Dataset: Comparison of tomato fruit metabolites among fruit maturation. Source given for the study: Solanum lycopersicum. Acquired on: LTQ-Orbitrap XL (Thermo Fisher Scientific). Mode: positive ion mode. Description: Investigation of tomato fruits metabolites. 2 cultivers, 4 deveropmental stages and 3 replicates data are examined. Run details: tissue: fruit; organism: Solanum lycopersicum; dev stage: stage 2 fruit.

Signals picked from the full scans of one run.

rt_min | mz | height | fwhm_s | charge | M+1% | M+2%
24.90 | 102.091 | 1.1e6 | 9 | - | - | -
25.12 | 102.091 | 9.7e5 | 9 | - | - | -
25.12 | 388.175 | 3.0e5 | 14 | 1 | 23 | -
25.20 | 576.389 | 1.5e6 | 11 | 1 | 37 | 6
25.20 | 1032.537 | 1.2e6 | 11 | 1 | 55 | 17
25.20 | 525.286 | 6.0e5 | 11 | 2 | 56 | -
25.20 | 414.337 | 2.5e5 | 11 | 1 | 34 | -
25.25 | 102.091 | 1.2e6 | 13 | - | - | -
25.34 | 810.415 | 3.9e5 | 21 | 2 | 84 | -
25.37 | 195.088 | 3.6e5 | 67 | - | - | -
25.50 | 636.411 | 5.8e6 | 11 | 1 | 39 | 7
25.50 | 1092.558 | 2.9e6 | 11 | 1 | 57 | 18
25.50 | 295.102 | 2.1e6 | 11 | 1 | 12 | 2
25.50 | 102.091 | 1.2e6 | 16 | - | - | -
25.50 | 474.358 | 1.1e6 | 11 | 1 | 31 | 5
25.50 | 457.155 | 9.4e5 | 11 | 1 | 19 | 3
25.52 | 555.296 | 1.9e6 | 11 | 2 | 56 | -
25.52 | 325.113 | 1.2e6 | 12 | 1 | 14 | 1
25.52 | 960.516 | 5.7e5 | 9 | 1 | 52 | 17
25.52 | 163.060 | 3.6e5 | 11 | - | - | -
25.52 | 569.312 | 2.7e5 | 11 | 2 | 70 | -
25.55 | 1064.563 | 3.1e5 | 8 | 1 | 59 | 23
25.55 | 541.299 | 2.6e5 | 11 | 2 | 51 | -
25.63 | 102.091 | 1.2e6 | 18 | - | - | -
25.63 | 1063.532 | 7.7e5 | 11 | 1 | 51 | -
25.63 | 1098.570 | 6.6e5 | 12 | 1 | 47 | 14
25.66 | 739.426 | 2.6e5 | 11 | 1 | 39 | -
25.85 | 902.511 | 6.6e5 | 11 | 1 | 49 | 13
25.89 | 102.091 | 1.2e6 | 20 | - | - | -
25.92 | 114.951 | 1.0e6 | 4 | - | - | -
25.94 | 163.060 | 1.3e6 | 7 | 1 | 8 | -
25.96 | 1034.553 | 2.0e7 | 12 | 1 | 57 | 19
25.96 | 540.309 | 8.8e5 | 11 | 2 | 60 | -
25.96 | 115.062 | 7.4e5 | 9 | - | - | -
25.96 | 487.166 | 4.9e5 | 11 | 1 | 19 | -
25.96 | 517.780 | 4.2e5 | 12 | 2 | 64 | -
25.96 | 619.208 | 3.1e5 | 11 | 1 | 25 | -
25.98 | 578.405 | 3.0e7 | 11 | 1 | 36 | 7
25.98 | 295.102 | 1.1e7 | 11 | 1 | 12 | 2
25.98 | 526.293 | 1.0e7 | 9 | 2 | 56 | -
25.98 | 325.113 | 5.3e6 | 12 | 1 | 13 | 2
25.98 | 416.352 | 5.2e6 | 11 | 1 | 30 | 4
25.98 | 457.155 | 5.1e6 | 11 | 1 | 20 | 2
25.98 | 436.754 | 8.6e5 | 9 | 2 | 44 | -
25.98 | 259.081 | 7.1e5 | 11 | 1 | 11 | -
25.98 | 145.050 | 6.6e5 | 20 | 1 | 6 | -
25.98 | 740.458 | 6.1e5 | 11 | 1 | 51 | 7
25.98 | 872.500 | 5.8e5 | 11 | 1 | 48 | 12
25.98 | 370.733 | 5.2e5 | 11 | 2 | 48 | -
25.98 | 241.071 | 5.1e5 | 11 | 1 | 18 | -
25.98 | 451.759 | 3.7e5 | 11 | 2 | 46 | -
25.98 | 127.039 | 3.6e5 | 20 | - | - | -
25.98 | 115.039 | 3.6e5 | 12 | - | - | -
25.98 | 355.727 | 3.6e5 | 11 | 2 | 36 | -
25.98 | 1067.578 | 3.2e5 | 9 | 2 | 196 | -
26.07 | 118.395 | 1.3e6 | 7 | 1 | 8 | -
26.10 | 1065.547 | 1.8e7 | 13 | 1 | 59 | 19
26.10 | 741.442 | 3.1e6 | 17 | 1 | 41 | 10
26.10 | 579.389 | 1.8e6 | 13 | 1 | 36 | 5
26.10 | 1074.061 | 1.6e6 | 12 | 2 | 119 | -
26.10 | 1066.050 | 1.3e6 | 9 | 1 | 32 | -
26.10 | 118.506 | 7.2e5 | 13 | - | - | -
26.10 | 903.496 | 5.1e5 | 13 | 1 | 46 | 16
26.12 | 1100.584 | 5.4e6 | 18 | 1 | 63 | 18
26.12 | 1101.087 | 1.8e6 | 13 | 2 | 188 | -
26.12 | 377.041 | 3.8e5 | 332 | 1 | 10 | -
26.12 | 122.288 | 3.3e5 | 18 | - | - | -
26.32 | 171.149 | 4.6e5 | 149 | 1 | 13 | -
26.39 | 195.088 | 2.8e5 | 8 | - | - | -
26.69 | 102.091 | 9.9e5 | 14 | - | - | -
26.76 | 807.345 | 2.6e5 | 12 | 1 | 48 | 12
26.86 | 903.495 | 5.4e5 | 12 | 1 | 45 | 14
27.11 | 102.091 | 1.2e6 | 35 | - | - | -
27.11 | 195.088 | 2.8e5 | 70 | - | - | -
27.55 | 102.091 | 1.1e6 | 22 | - | - | -
27.61 | 273.076 | 1.9e7 | 16 | 1 | 16 | 1
27.61 | 753.406 | 5.1e5 | 12 | 1 | 45 | 13
27.76 | 102.091 | 9.5e5 | 14 | - | - | -
27.97 | 195.088 | 3.1e5 | 45 | - | - | -
28.00 | 102.091 | 1.1e6 | 7 | - | - | -
28.06 | 102.091 | 1.0e6 | 11 | - | - | -
28.22 | 602.311 | 3.1e5 | 11 | 1 | 24 | -
28.38 | 102.091 | 1.1e6 | 15 | - | - | -
28.53 | 171.149 | 3.7e5 | 137 | - | - | -
28.72 | 102.091 | 1.1e6 | 25 | - | - | -
28.82 | 102.091 | 9.8e5 | 9 | - | - | -
29.14 | 195.088 | 3.0e5 | 30 | - | - | -
29.17 | 102.091 | 1.1e6 | 19 | - | - | -
29.30 | 102.091 | 1.1e6 | 9 | - | - | -
29.42 | 195.088 | 2.8e5 | 25 | - | - | -
29.55 | 102.091 | 1.0e6 | 15 | - | - | -
29.64 | 244.191 | 3.7e5 | 13 | 1 | 13 | -
29.74 | 195.088 | 2.5e5 | 13 | - | - | -
29.87 | 102.091 | 1.1e6 | 23 | - | - | -
30.02 | 171.149 | 3.7e5 | 70 | - | - | -
30.18 | 249.206 | 1.5e6 | 26 | 1 | 14 | 1
30.49 | 102.091 | 1.1e6 | 8 | - | - | -
30.56 | 102.091 | 1.1e6 | 6 | - | - | -
30.68 | 102.091 | 1.1e6 | 9 | - | - | -
30.81 | 102.091 | 1.2e6 | 13 | - | - | -
